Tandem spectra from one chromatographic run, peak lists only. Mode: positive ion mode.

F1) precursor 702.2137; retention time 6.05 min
<pre>
    223.063 | 3047
    225.033 | 1810
    285.009 | 1925
    297.084 | 2844
    299.061 | 4426
    300.065 | 2529
    355.070 | 10000
    356.071 | 2126
    357.069 | 3621
    359.026 | 3591
    371.101 | 9282
    372.101 | 2874
    374.104 | 1810
    429.088 | 2673
    430.091 | 2126
    445.121 | 4568
    446.129 | 2988
    631.638 | 2012
</pre>

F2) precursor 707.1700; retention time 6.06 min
<pre>
    223.064 | 722
    297.077 | 332
    298.083 | 473
    299.059 | 483
    301.057 | 566
    355.065 | 800
    356.070 | 452
    357.069 | 722
    359.028 | 473
    371.101 | 540
    372.105 | 654
    373.096 | 1476
    374.089 | 385
    431.089 | 670
    446.118 | 322
    447.118 | 826
    448.122 | 348
    707.167 | 10000
</pre>

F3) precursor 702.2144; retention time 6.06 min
<pre>
    223.063 | 4023
    225.040 | 1804
    281.053 | 1060
    285.007 | 1572
    297.081 | 1987
    299.064 | 5229
    301.061 | 1010
    355.069 | 10000
    356.064 | 2566
    357.070 | 2334
    359.030 | 2766
    371.101 | 9849
    372.100 | 3792
    373.095 | 1788
    429.086 | 5151
    430.094 | 1143
    445.118 | 3875
    446.121 | 2152
</pre>

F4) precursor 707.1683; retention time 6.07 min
<pre>
    225.035 | 443
    225.059 | 394
    285.013 | 583
    287.017 | 410
    299.060 | 640
    355.068 | 878
    356.072 | 345
    363.025 | 345
    365.129 | 608
    371.090 | 583
    372.101 | 723
    373.101 | 1240
    374.099 | 517
    430.086 | 583
    445.115 | 386
    446.121 | 566
    447.114 | 706
    707.169 | 10000
</pre>

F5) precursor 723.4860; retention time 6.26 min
<pre>
    99.081 | 1058
    383.132 | 1141
    439.219 | 1598
    440.206 | 789
    495.266 | 2096
    495.308 | 1017
    496.270 | 809
    551.332 | 3362
    559.153 | 685
    607.394 | 4814
    608.395 | 2366
    663.454 | 10000
    664.456 | 5146
    665.475 | 1639
    666.472 | 809
    685.436 | 3569
    686.434 | 2864
    703.734 | 706
</pre>

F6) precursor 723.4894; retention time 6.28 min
<pre>
    204.149 | 317
    439.208 | 810
    440.199 | 343
    495.265 | 2385
    496.262 | 845
    551.330 | 2510
    552.339 | 1065
    607.333 | 308
    607.392 | 4348
    607.457 | 370
    608.387 | 1628
    609.415 | 651
    663.453 | 10000
    664.455 | 3054
    665.459 | 1470
    685.441 | 3152
    686.450 | 933
</pre>

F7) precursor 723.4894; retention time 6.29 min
<pre>
    307.111 | 340
    383.141 | 589
    384.148 | 304
    439.207 | 1841
    495.266 | 2253
    496.266 | 1148
    551.328 | 3330
    552.338 | 1209
    553.337 | 419
    607.396 | 4417
    608.393 | 1337
    609.400 | 856
    663.454 | 10000
    664.454 | 4126
    665.454 | 1598
    685.430 | 3579
    686.439 | 1482
</pre>

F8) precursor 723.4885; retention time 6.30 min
<pre>
    383.143 | 502
    439.203 | 726
    495.267 | 1818
    496.267 | 327
    551.331 | 3652
    552.333 | 616
    607.394 | 4070
    608.393 | 1530
    609.396 | 544
    663.453 | 10000
    664.455 | 4580
    665.459 | 1099
    685.433 | 3743
    686.439 | 1575
</pre>

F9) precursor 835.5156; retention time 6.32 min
<pre>
    117.085 | 826
    136.048 | 703
    172.088 | 642
    173.079 | 10000
    174.123 | 795
    216.069 | 795
    293.225 | 703
    330.942 | 856
    335.177 | 673
    363.908 | 948
    427.488 | 703
    441.305 | 673
    515.002 | 978
    563.502 | 703
    641.928 | 887
    685.423 | 1315
    755.345 | 1009
    787.009 | 1071
</pre>

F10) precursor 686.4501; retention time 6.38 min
<pre>
    107.081 | 482
    117.951 | 335
    124.081 | 335
    290.833 | 388
    315.918 | 362
    317.127 | 295
    349.197 | 308
    386.996 | 308
    498.777 | 308
    515.772 | 295
    520.650 | 388
    610.400 | 375
    611.028 | 295
    628.014 | 348
    660.027 | 308
    668.621 | 335
    682.965 | 362
    686.440 | 10000
</pre>

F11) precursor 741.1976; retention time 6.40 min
<pre>
    167.052 | 1754
    225.038 | 1525
    239.094 | 4036
    281.053 | 3130
    299.062 | 10000
    300.059 | 2416
    301.065 | 2307
    355.064 | 1161
    359.030 | 2700
    415.040 | 1768
    416.037 | 1147
    417.034 | 1309
    429.085 | 5342
    430.086 | 1565
    431.086 | 1511
    503.110 | 8110
    504.106 | 2942
    505.111 | 1606
</pre>

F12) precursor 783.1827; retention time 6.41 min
<pre>
    124.087 | 967
    175.125 | 567
    195.142 | 750
    225.054 | 933
    233.173 | 650
    300.063 | 850
    301.048 | 550
    337.109 | 700
    357.065 | 950
    358.072 | 684
    373.097 | 783
    374.106 | 583
    447.122 | 567
    607.379 | 550
    663.472 | 567
    715.579 | 617
    781.187 | 10000
    783.188 | 2800
</pre>

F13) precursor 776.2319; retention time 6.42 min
<pre>
    223.062 | 4028
    225.048 | 1262
    285.010 | 1191
    297.085 | 2510
    299.059 | 3376
    300.061 | 1078
    355.069 | 6626
    356.070 | 2595
    357.066 | 1092
    359.029 | 1517
    360.031 | 1163
    371.102 | 10000
    372.103 | 3403
    373.084 | 1631
    429.083 | 2042
    431.088 | 1135
    445.125 | 3916
    503.106 | 1772
</pre>

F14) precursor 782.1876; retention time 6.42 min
<pre>
    157.116 | 1916
    175.126 | 2491
    207.030 | 1609
    223.065 | 2338
    270.007 | 1840
    297.076 | 1380
    299.072 | 2107
    301.068 | 1456
    355.068 | 1954
    357.067 | 3296
    361.025 | 2452
    371.104 | 4521
    372.102 | 2644
    373.086 | 2185
    374.089 | 3256
    447.117 | 2299
    778.232 | 1572
    782.185 | 10000
</pre>

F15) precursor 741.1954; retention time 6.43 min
<pre>
    149.044 | 1631
    221.080 | 929
    225.040 | 799
    239.092 | 2019
    240.096 | 1285
    281.054 | 1231
    299.061 | 10000
    300.065 | 1718
    301.050 | 918
    355.069 | 1868
    359.028 | 2883
    361.032 | 821
    415.041 | 1501
    429.094 | 2817
    430.089 | 1663
    503.110 | 5259
    504.108 | 3044
    505.112 | 1663
</pre>

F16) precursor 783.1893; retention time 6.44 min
<pre>
    114.062 | 786
    157.100 | 955
    157.122 | 983
    166.126 | 1264
    175.130 | 1489
    226.049 | 927
    286.999 | 815
    300.032 | 815
    350.272 | 843
    356.068 | 1518
    373.098 | 1966
    374.092 | 1152
    432.081 | 815
    489.025 | 843
    663.619 | 927
    737.817 | 815
    781.187 | 10000
    783.188 | 3736
</pre>

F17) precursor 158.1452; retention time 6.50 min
<pre>
    115.961 | 10000
    133.971 | 3651
    134.974 | 3175
    135.974 | 3175
    148.959 | 3015
</pre>

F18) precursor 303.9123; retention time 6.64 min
<pre>
    174.958 | 2473
    197.187 | 2795
    209.888 | 3440
    215.001 | 3872
    216.111 | 2473
    235.894 | 2151
    236.908 | 5376
    244.983 | 2366
    247.084 | 2366
    252.903 | 10000
    253.806 | 2258
    253.896 | 2043
    259.180 | 3547
    261.895 | 2795
    262.879 | 3872
    278.903 | 2366
    280.901 | 3872
    282.908 | 3547
</pre>

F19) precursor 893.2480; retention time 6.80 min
<pre>
    239.095 | 1854
    285.004 | 1953
    297.081 | 2152
    299.059 | 3875
    355.069 | 10000
    356.074 | 5264
    357.068 | 4006
    359.031 | 3279
    371.101 | 5859
    372.096 | 2020
    373.090 | 4172
    429.088 | 2450
    445.114 | 5396
    446.119 | 4172
    447.121 | 2053
    503.110 | 1854
    519.129 | 1688
    877.235 | 1920
</pre>

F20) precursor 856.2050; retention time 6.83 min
<pre>
    190.908 | 2500
    285.020 | 2357
    301.064 | 4714
    355.071 | 5573
    356.072 | 7998
    357.065 | 8999
    360.027 | 2500
    371.100 | 7570
    372.102 | 3284
    373.105 | 6071
    411.132 | 2286
    431.093 | 5712
    447.103 | 3357
    449.121 | 2786
    685.427 | 2571
    803.541 | 2429
    853.264 | 2214
    856.200 | 10000
</pre>

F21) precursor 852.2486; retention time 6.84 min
<pre>
    223.062 | 2886
    241.077 | 1569
    285.011 | 1344
    295.102 | 1289
    297.083 | 2157
    299.061 | 2856
    355.068 | 6304
    356.074 | 2886
    359.024 | 1876
    371.099 | 10000
    372.099 | 1569
    373.098 | 3726
    374.096 | 1344
    429.093 | 2101
    432.096 | 1261
    445.119 | 3250
    446.119 | 2493
    504.113 | 1848
</pre>

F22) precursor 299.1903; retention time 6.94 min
<pre>
    133.081 | 10000
    173.060 | 7275
    204.979 | 9697
    222.076 | 6365
    232.142 | 9393
    235.891 | 5758
    253.053 | 4848
    261.143 | 5758
    297.208 | 5758
</pre>

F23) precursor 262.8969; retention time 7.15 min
<pre>
    220.863 | 441
    233.901 | 787
    235.893 | 654
    238.876 | 493
    253.904 | 434
    261.130 | 10000
</pre>

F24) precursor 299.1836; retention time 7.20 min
<pre>
    157.981 | 607
    192.986 | 521
    220.876 | 737
    239.154 | 976
    245.895 | 651
    253.041 | 607
    253.180 | 369
    259.882 | 456
    261.011 | 499
    275.917 | 586
    277.052 | 716
    281.109 | 477
    282.077 | 390
    283.177 | 1107
    299.183 | 10000
</pre>

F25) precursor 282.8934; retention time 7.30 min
<pre>
    89.049 | 897
    133.099 | 846
    140.963 | 897
    215.887 | 846
    220.104 | 718
    220.865 | 1436
    233.898 | 4358
    237.031 | 897
    238.875 | 1461
    241.897 | 743
    243.886 | 2076
    246.899 | 718
    251.913 | 3616
    261.893 | 10000
    261.931 | 1102
    266.090 | 820
    279.904 | 3411
    280.875 | 923
</pre>

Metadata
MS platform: maXis
Run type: blank
Title: DrugMetabolism
Repository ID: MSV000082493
